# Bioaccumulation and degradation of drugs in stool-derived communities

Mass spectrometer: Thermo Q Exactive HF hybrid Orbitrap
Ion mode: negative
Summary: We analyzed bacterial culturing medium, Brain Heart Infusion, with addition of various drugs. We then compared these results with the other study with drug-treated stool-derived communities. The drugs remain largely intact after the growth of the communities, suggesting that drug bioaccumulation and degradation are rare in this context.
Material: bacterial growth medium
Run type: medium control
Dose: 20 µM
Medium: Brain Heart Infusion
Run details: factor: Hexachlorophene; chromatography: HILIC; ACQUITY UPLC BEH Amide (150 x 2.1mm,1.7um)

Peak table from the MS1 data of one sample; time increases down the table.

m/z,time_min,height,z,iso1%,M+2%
425.143,1.75,1.8e5,-,-,-
78.274,1.75,1.8e5,-,-,-
116.542,1.75,1.7e5,-,-,-
181.061,1.75,1.6e5,-,-,-
115.039,1.75,1.6e5,-,-,-
279.060,1.75,1.5e5,-,-,-
500.180,1.75,1.4e5,-,-,-
317.007,1.75,1.4e5,-,-,-
173.926,1.75,1.3e5,-,-,-
391.130,1.75,1.3e5,-,-,-
249.055,1.76,1.5e6,-,-,-
541.173,1.76,1.2e6,1,23,-
329.136,1.76,7.9e5,1,15,-
474.094,1.76,3.7e5,-,-,-
540.176,1.76,3.0e5,-,-,-
201.033,1.76,2.6e5,-,-,-
426.244,1.76,2.3e5,-,-,-
263.104,1.76,2.3e5,-,-,-
247.039,1.76,2.3e5,-,-,-
328.151,1.76,2.2e5,-,-,-
128.959,1.76,1.3e5,-,-,-
148.043,1.76,9.3e5,-,-,-
321.109,1.76,8.4e5,-,-,-
411.225,1.76,4.4e5,-,-,-
299.125,1.76,2.1e5,-,-,-
190.072,1.76,1.9e5,-,-,-
290.034,1.76,1.8e5,-,-,-
385.173,1.76,1.7e5,-,-,-
187.018,1.76,1.6e5,-,-,-
291.099,1.77,7.8e5,-,-,-
358.144,1.77,3.0e5,-,-,-
526.227,1.77,2.9e5,-,-,-
202.017,1.77,2.2e5,-,-,-
502.252,1.77,2.0e5,-,-,-
310.997,1.77,1.9e5,-,-,-
373.123,1.77,1.8e5,-,-,-
281.026,1.77,1.4e5,-,-,-
514.253,1.78,2.0e5,-,-,-
174.022,1.78,1.9e5,-,-,-
329.191,1.78,1.5e5,-,-,-
428.143,1.78,1.4e5,-,-,-
290.115,1.78,6.2e5,1,19,-
348.178,1.78,6.1e5,1,19,-
362.092,1.78,3.3e5,-,-,-
336.120,1.78,2.4e5,-,-,-
378.124,1.78,1.7e5,-,-,-
356.121,1.79,5.9e5,1,12,-
360.178,1.79,3.2e5,-,-,-
333.094,1.79,1.6e5,-,-,-
453.211,1.79,1.5e5,-,-,-
328.188,1.80,7.8e5,-,-,-
162.041,1.80,4.0e5,-,-,-
362.194,1.80,1.9e5,-,-,-
369.141,1.80,1.3e5,-,-,-
146.938,1.81,1.2e6,-,-,-
338.110,1.81,2.0e5,-,-,-
370.209,1.81,1.4e5,-,-,-
186.113,1.81,9.3e5,1,11,-
165.078,1.81,6.9e5,1,7,-
250.057,1.81,2.9e5,-,-,-
294.028,1.81,2.6e5,-,-,-
204.051,1.81,2.4e5,-,-,-
102.948,1.81,2.2e5,-,-,-
262.091,1.81,1.7e5,-,-,-
404.183,1.81,1.3e5,1,32,-
350.143,1.82,2.3e5,-,-,-
282.156,1.82,1.9e5,-,-,-
317.135,1.82,1.4e5,-,-,-
211.083,1.82,1.4e5,-,-,-
143.045,1.83,1.0e6,1,7,-
342.106,1.83,9.0e5,1,14,-
224.114,1.83,2.9e5,-,-,-
309.101,1.83,2.3e5,-,-,-
169.061,1.83,2.0e5,-,-,-
212.104,1.83,1.6e5,-,-,-
424.209,1.83,1.3e5,-,-,-
241.083,1.83,5.7e5,1,10,-
319.078,1.83,2.5e5,-,-,-
184.061,1.84,6.4e5,-,-,-
245.078,1.84,5.5e5,1,10,-
313.114,1.84,3.4e5,-,-,-
197.056,1.84,1.7e5,-,-,-
425.241,1.85,1.0e6,-,-,-
405.115,1.85,1.4e5,-,-,-
298.054,1.85,1.4e5,-,-,-
215.049,1.86,3.5e5,-,-,-
174.933,1.86,1.9e5,-,-,-
323.098,1.86,1.7e5,-,-,-
154.062,1.86,1.3e5,-,-,-
745.358,1.86,7.3e5,1,45,12
99.044,1.86,4.3e5,-,-,-
261.088,1.86,2.3e5,-,-,-
191.997,1.86,1.5e5,-,-,-
101.024,1.87,7.7e5,-,-,-
275.039,1.87,5.0e5,-,-,-
209.104,1.87,2.5e5,-,-,-
245.114,1.87,2.3e5,-,-,-
113.008,1.87,1.9e5,-,-,-
119.034,1.88,7.7e5,-,-,-
485.262,1.88,1.7e5,-,-,-
467.252,1.88,1.3e5,-,-,-
200.056,1.88,3.2e5,-,-,-
124.040,1.88,2.3e5,-,-,-
600.251,1.89,1.5e6,1,32,8
356.256,1.89,1.2e6,1,25,-
191.002,1.89,9.9e5,1,6,-
389.157,1.89,7.1e5,1,20,-
164.057,1.89,6.4e5,-,-,-
375.152,1.89,3.8e5,1,17,-
161.007,1.89,1.8e5,-,-,-
455.168,1.89,1.8e5,-,-,-
352.152,1.89,1.7e5,-,-,-
366.131,1.89,1.4e5,-,-,-
437.157,1.89,1.4e5,-,-,-
504.166,1.89,1.4e5,-,-,-
470.249,1.89,1.3e5,-,-,-
124.062,1.90,8.4e5,-,-,-
389.097,1.90,5.3e5,1,23,-
551.216,1.90,5.3e5,1,23,-
426.150,1.90,5.1e5,1,22,-
229.119,1.90,4.9e5,-,-,-
348.133,1.90,3.8e5,1,14,35
519.210,1.90,3.4e5,1,38,-
584.367,1.90,1.8e5,-,-,-
353.110,1.90,1.5e5,-,-,-
336.120,1.91,1.0e6,1,18,-
588.269,1.91,5.8e5,1,33,-
209.049,1.91,3.7e5,-,-,-
540.268,1.91,1.5e6,1,26,7
427.137,1.91,8.3e5,1,24,-
271.145,1.91,4.4e5,-,-,-
518.226,1.91,4.1e5,-,-,-
397.209,1.91,2.4e5,-,-,-
82.953,1.91,2.4e5,-,-,-
265.066,1.91,2.1e5,-,-,-
396.118,1.91,1.3e5,-,-,-
228.168,1.91,1.3e5,-,-,-
108.019,1.92,3.8e5,-,-,-
303.060,1.92,3.7e5,-,-,-
296.957,1.92,3.0e5,-,-,-
285.084,1.92,2.8e5,-,-,-
514.198,1.92,2.5e5,-,-,-
214.022,1.92,2.0e5,-,-,-
112.962,1.92,1.9e5,-,-,-
370.199,1.92,1.7e5,-,-,-
201.034,1.93,1.5e6,-,-,-
265.019,1.93,1.1e6,1,8,-
361.162,1.93,1.0e6,1,15,25
116.071,1.93,9.4e5,-,-,-
429.145,1.93,7.0e5,1,24,-
152.023,1.93,7.0e5,-,-,-
353.068,1.93,4.1e5,-,-,-
132.056,1.93,3.8e5,-,-,-
441.199,1.93,3.7e5,-,-,-
311.065,1.93,2.9e5,-,-,-
167.001,1.93,2.2e5,-,-,-
505.268,1.93,1.9e5,-,-,-
552.199,1.93,1.9e5,-,-,-
737.246,1.93,1.6e5,-,-,-
401.119,1.93,1.5e5,-,-,-
226.145,1.93,1.5e5,-,-,-
89.024,1.93,1.4e6,-,-,-
152.986,1.93,1.2e6,-,-,-
228.101,1.93,6.8e5,-,-,-
157.036,1.93,6.7e5,-,-,-
172.097,1.93,6.2e5,-,-,-
472.194,1.93,5.8e5,1,21,-
425.204,1.93,4.1e5,1,19,-
175.024,1.93,3.8e5,-,-,-
466.148,1.93,3.3e5,-,-,-
327.029,1.93,3.0e5,-,-,-
113.803,1.93,2.8e5,-,-,-
112.963,1.93,2.6e5,-,-,-
385.148,1.93,2.2e5,-,-,-
113.806,1.93,2.1e5,-,-,-
204.070,1.93,2.1e5,-,-,-
566.284,1.93,2.1e5,1,41,-
248.079,1.93,2.0e5,-,-,-
228.069,1.93,1.7e5,-,-,-
267.010,1.93,1.7e5,-,-,-
194.012,1.93,1.7e5,-,-,-
271.111,1.93,1.6e5,-,-,-
273.109,1.93,1.6e5,-,-,-
555.140,1.93,1.5e5,-,-,-
331.022,1.93,1.4e5,-,-,-
351.093,1.93,1.4e5,-,-,-
325.081,1.93,1.4e5,-,-,-
430.183,1.93,1.4e5,-,-,-
84.950,1.93,1.3e5,-,-,-
263.081,1.94,1.2e6,1,15,34
408.171,1.94,4.3e5,-,-,-
373.034,1.94,3.6e5,1,18,-
211.028,1.94,3.2e5,-,-,-
386.157,1.94,3.2e5,-,-,-
416.204,1.94,2.3e5,-,-,-
477.197,1.94,2.0e5,-,-,-
404.183,1.94,1.9e5,-,-,-
521.226,1.94,1.8e5,-,-,-
303.120,1.94,1.8e5,-,-,-
200.092,1.95,5.2e5,1,12,-
629.237,1.95,4.9e5,1,42,-
293.115,1.95,4.7e5,-,-,-
390.240,1.95,2.5e5,-,-,-
72.992,1.95,1.6e5,-,-,-
112.040,1.95,1.5e5,-,-,-
135.970,1.95,1.5e5,-,-,-
429.199,1.96,3.5e5,1,16,-
602.321,1.96,2.4e5,-,-,-
572.273,1.96,2.3e5,-,-,-
295.091,1.96,2.3e5,-,-,-
494.178,1.96,2.0e5,-,-,-
291.103,1.96,1.8e5,-,-,-
61.987,1.96,5.8e5,-,-,-
154.980,1.96,3.9e5,-,-,-
252.948,1.96,2.1e5,-,-,-
173.072,1.96,1.4e5,-,-,-
94.980,1.97,6.0e5,-,-,-
315.081,1.97,2.3e5,-,-,-
188.092,1.98,7.1e5,-,-,-
570.351,1.98,4.2e5,1,30,-
174.040,1.98,3.7e5,-,-,-
290.071,1.98,3.3e5,-,-,-
311.140,1.98,3.1e5,-,-,-
131.034,1.98,2.3e5,-,-,-
323.092,1.98,2.2e5,-,-,-
181.098,1.98,1.7e5,-,-,-
381.152,1.98,1.5e5,-,-,-
186.077,1.98,1.4e5,-,-,-
89.024,1.98,1.6e6,1,5,-
255.072,1.98,1.4e6,1,9,-
201.088,1.98,1.2e6,1,9,-
313.114,1.98,9.0e5,-,-,-
477.247,1.98,4.9e5,1,28,-
456.233,1.98,4.2e5,1,18,-
283.120,1.98,2.9e5,-,-,-
522.303,1.98,2.7e5,-,-,-
378.217,1.98,2.7e5,1,23,32
185.056,1.98,2.6e5,-,-,-
275.058,1.98,1.7e5,-,-,-
182.068,1.98,1.6e5,-,-,-
123.056,1.98,1.6e5,-,-,-
149.045,1.98,1.5e5,-,-,-
163.061,1.98,1.5e5,-,-,-
181.017,1.98,1.4e5,-,-,-
722.375,1.98,1.3e5,-,-,-
158.045,1.99,1.3e6,1,8,-
225.061,1.99,1.1e6,1,7,-
338.110,1.99,8.5e5,1,13,-
231.044,1.99,8.2e5,-,-,-
202.072,1.99,5.7e5,1,11,-
219.077,1.99,3.5e5,-,-,-
114.055,1.99,3.5e5,-,-,-
363.129,1.99,3.5e5,-,-,-
325.152,1.99,3.4e5,-,-,-
439.293,1.99,2.6e5,1,28,-
250.133,1.99,2.5e5,-,-,-
198.077,1.99,2.3e5,-,-,-
275.071,1.99,2.3e5,-,-,-
296.100,1.99,2.2e5,-,-,-
62.284,1.99,1.9e5,-,-,-
98.035,1.99,1.9e5,-,-,-
143.034,1.99,1.8e5,-,-,-
271.145,1.99,1.8e5,-,-,-
405.235,1.99,1.8e5,-,-,-
349.061,1.99,1.7e5,-,-,-
62.283,1.99,1.7e5,-,-,-
312.132,1.99,1.6e5,-,-,-
554.273,1.99,1.4e5,-,-,-
187.018,1.99,1.4e5,-,-,-
287.110,1.99,1.3e5,-,-,-
94.980,2.00,1.1e6,-,-,-
184.072,2.00,7.6e5,1,8,-
285.113,2.00,4.6e5,-,-,-
368.194,2.00,3.8e5,1,24,-
414.200,2.00,3.5e5,-,-,-
71.013,2.00,3.4e5,-,-,-
404.171,2.00,1.8e5,-,-,-
169.098,2.00,1.7e5,-,-,-
393.098,2.00,1.7e5,-,-,-
431.192,2.00,1.5e5,-,-,-
271.130,2.00,1.5e5,-,-,-
242.052,2.01,5.2e5,-,-,-
213.034,2.01,3.2e5,-,-,-
493.315,2.01,3.0e5,1,39,-
275.045,2.01,2.4e5,-,-,-
530.239,2.01,2.2e5,-,-,-
388.209,2.01,2.0e5,-,-,-
157.014,2.01,1.9e5,-,-,-
557.258,2.01,1.5e5,-,-,-
590.251,2.01,1.3e5,-,-,-
241.083,2.01,9.3e5,1,10,-
298.130,2.01,4.5e5,1,17,-
399.225,2.01,1.4e5,-,-,-
306.157,2.02,7.6e5,-,-,-
625.303,2.02,5.2e5,1,26,-
367.105,2.02,4.3e5,1,13,-
352.163,2.02,2.7e5,-,-,-
124.040,2.02,2.4e5,-,-,-
198.088,2.02,2.3e5,-,-,-
411.108,2.02,2.2e5,-,-,-
468.246,2.02,1.6e5,-,-,-
258.052,2.02,1.6e5,-,-,-
299.034,2.03,3.0e5,-,-,-
113.007,2.03,2.5e5,-,-,-
248.023,2.03,2.0e5,-,-,-
78.779,2.03,1.6e5,-,-,-
78.781,2.03,1.3e5,-,-,-
214.083,2.03,1.5e6,-,-,-
60.793,2.03,4.2e5,-,-,-
372.157,2.03,4.0e5,1,24,-
60.792,2.03,3.7e5,-,-,-
244.169,2.03,3.1e5,-,-,-
343.096,2.03,3.1e5,-,-,-
458.263,2.03,3.0e5,-,-,-
199.181,2.03,2.1e5,-,-,-
690.384,2.03,2.0e5,1,46,-
311.159,2.03,2.0e5,-,-,-
150.055,2.03,1.5e5,-,-,-
281.145,2.03,1.3e5,-,-,-
402.225,2.03,1.3e5,-,-,-
340.224,2.04,1.4e6,1,18,-
68.995,2.04,8.7e5,-,-,-
316.167,2.04,7.8e5,1,18,-
279.148,2.04,4.1e5,-,-,-
582.315,2.04,3.6e5,1,30,-
195.113,2.04,2.0e5,-,-,-
306.167,2.04,1.9e5,-,-,-
406.235,2.04,1.9e5,-,-,-
489.272,2.04,1.4e5,-,-,-
887.469,2.05,9.3e5,1,51,14
376.225,2.05,7.5e5,1,39,-
346.141,2.05,4.8e5,-,-,-
399.262,2.05,3.4e5,-,-,-
354.141,2.05,2.6e5,-,-,-
538.361,2.05,1.7e5,-,-,-
443.204,2.05,1.3e5,-,-,-
283.120,2.05,1.4e6,1,14,-
247.039,2.05,4.0e5,-,-,-
329.126,2.05,3.4e5,-,-,-
235.120,2.06,5.2e5,-,-,-
61.987,2.06,4.5e5,-,-,-
390.168,2.06,2.3e5,1,27,-
496.315,2.06,1.5e5,-,-,-
230.103,2.07,1.4e6,1,13,-
226.862,2.07,1.2e6,-,-,-
144.909,2.07,7.6e5,-,-,-
192.077,2.07,6.3e5,-,-,-
266.115,2.07,5.5e5,-,-,-
225.865,2.07,2.6e5,1,21,-
344.097,2.07,2.5e5,-,-,-
246.848,2.07,2.4e5,-,-,-
212.093,2.07,2.4e5,-,-,-
143.901,2.07,1.6e5,-,-,-
306.157,2.08,3.8e5,-,-,-
216.930,2.08,3.6e5,-,-,-
80.964,2.08,2.8e5,-,-,-
523.124,2.08,2.8e5,-,-,-
352.163,2.08,2.5e5,-,-,-
268.032,2.08,2.2e5,-,-,-
187.941,2.08,1.8e5,-,-,-
467.080,2.08,8.9e5,1,21,-
267.092,2.08,8.9e5,1,16,-
231.932,2.08,8.8e5,-,-,-
634.326,2.08,8.3e5,1,36,10
322.072,2.08,6.4e5,1,14,-
165.076,2.08,6.4e5,-,-,-
412.209,2.08,5.1e5,1,20,-
240.099,2.08,4.6e5,-,-,-
575.204,2.08,3.5e5,1,25,-
211.082,2.08,3.5e5,-,-,-
421.137,2.08,3.3e5,-,-,-
143.046,2.08,3.2e5,-,-,-
358.083,2.08,2.0e5,-,-,-
125.024,2.08,1.9e5,-,-,-
215.086,2.08,1.9e5,-,-,-
332.114,2.08,1.8e5,-,-,-
313.098,2.08,1.6e5,-,-,-
439.140,2.08,1.6e5,-,-,-
391.220,2.08,1.5e5,-,-,-
434.158,2.08,1.3e5,-,-,-
328.224,2.09,1.6e6,1,17,-
373.069,2.09,1.4e6,1,12,-
173.056,2.09,1.2e6,1,7,-
519.159,2.09,1.1e6,1,23,-
295.053,2.09,3.8e5,1,12,38
442.218,2.09,3.3e5,1,24,-
537.240,2.09,2.8e5,-,-,-
487.187,2.09,2.0e5,-,-,-
317.007,2.09,1.3e5,-,-,-
316.167,2.10,1.0e6,1,19,-
391.149,2.10,2.1e5,-,-,-
588.308,2.10,1.8e5,-,-,-
144.029,2.11,1.5e6,-,-,-
509.237,2.11,4.3e5,-,-,-
527.157,2.11,2.6e5,-,-,-
145.991,2.11,2.3e5,-,-,-
364.201,2.11,2.1e5,-,-,-
685.361,2.11,2.0e5,-,-,-
191.001,2.11,1.9e5,-,-,-
763.372,2.11,1.6e5,-,-,-
